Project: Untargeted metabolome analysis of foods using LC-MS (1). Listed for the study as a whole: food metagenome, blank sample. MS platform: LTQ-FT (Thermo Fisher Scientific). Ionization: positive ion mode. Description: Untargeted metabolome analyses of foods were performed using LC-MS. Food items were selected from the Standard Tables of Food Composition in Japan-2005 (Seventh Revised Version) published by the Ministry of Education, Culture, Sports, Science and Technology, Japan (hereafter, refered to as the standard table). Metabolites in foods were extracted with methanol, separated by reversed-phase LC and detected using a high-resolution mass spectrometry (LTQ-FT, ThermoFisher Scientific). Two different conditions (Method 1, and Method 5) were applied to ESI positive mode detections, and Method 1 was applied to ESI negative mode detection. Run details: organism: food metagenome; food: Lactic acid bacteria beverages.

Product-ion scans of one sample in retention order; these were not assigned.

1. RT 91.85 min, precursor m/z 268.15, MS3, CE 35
252.261 4
212.084 100

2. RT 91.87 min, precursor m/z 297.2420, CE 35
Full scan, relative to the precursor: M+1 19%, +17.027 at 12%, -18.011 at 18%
279.161 100
261.202 6
255.242 3
253.107 2
251.196 3
243.162 5
239.222 9
237.226 11
225.165 2
221.142 4
197.004 4

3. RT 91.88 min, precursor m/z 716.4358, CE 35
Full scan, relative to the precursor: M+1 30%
699.334 100
697.085 3
655.299 5
595.313 11
592.882 5
575.564 6
401.122 3
373.279 4

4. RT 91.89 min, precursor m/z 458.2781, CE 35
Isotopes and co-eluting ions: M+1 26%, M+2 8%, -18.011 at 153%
441.273 53
440.394 100
423.279 18
417.021 16
411.964 12
409.317 15
407.245 14
401.414 11
395.349 6
374.041 9
360.217 14
351.303 35
349.311 12
323.252 52
315.363 11
279.296 7
264.306 22
229.009 19
207.152 6
181.061 13
176.210 23

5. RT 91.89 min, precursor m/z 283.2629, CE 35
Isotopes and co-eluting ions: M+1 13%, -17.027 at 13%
265.960 2
265.175 100
247.197 42
239.062 2
237.178 3
227.119 3
225.085 11
213.261 3
191.127 4
169.117 5
165.116 3
161.037 2
149.196 4
143.051 3
135.056 12
132.909 6
121.024 5
109.083 3
101.058 4
92.864 6

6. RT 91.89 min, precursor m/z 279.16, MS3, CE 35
261.250 100
243.257 45
237.005 29
235.208 32
233.248 19
221.245 92
219.088 14
203.070 19
183.032 53
168.866 32
147.187 12
137.071 22
134.997 17
133.053 10
123.257 14
120.985 11
109.030 26
106.747 19
104.781 7
96.936 15
94.877 29
80.696 10

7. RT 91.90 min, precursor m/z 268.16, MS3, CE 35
252.212 10
212.024 100
184.037 2
121.035 2

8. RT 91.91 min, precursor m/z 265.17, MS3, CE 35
247.303 81
167.000 18
135.188 60
125.016 85
108.902 100
93.044 33
81.060 52

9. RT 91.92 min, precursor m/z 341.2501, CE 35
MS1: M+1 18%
323.397 100
313.295 5
305.338 4
299.266 4
295.333 5
193.114 2
173.116 3
168.947 4
159.094 4
137.146 2
135.046 2

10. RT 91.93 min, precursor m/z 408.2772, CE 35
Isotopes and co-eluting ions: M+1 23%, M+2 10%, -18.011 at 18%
391.041 100
390.131 22
376.996 5
362.848 6
358.911 17
355.335 31
350.233 6
343.103 21
341.061 56
337.285 16
323.067 18
305.065 15
287.305 8
265.232 12
247.097 13
246.202 9
228.806 11
205.983 5
173.154 4
159.112 9
151.831 14

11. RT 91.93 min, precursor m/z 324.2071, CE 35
306.397 2
268.196 100
212.183 3

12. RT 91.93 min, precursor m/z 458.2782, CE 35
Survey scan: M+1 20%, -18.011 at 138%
448.421 14
441.413 65
440.320 100
439.454 93
429.374 8
427.269 82
413.294 10
409.341 9
408.448 7
403.979 8
402.249 7
386.244 7
369.297 15
339.206 12
338.288 7
325.359 9
323.847 25
315.239 20
314.372 11
185.156 15
167.117 9
120.957 11
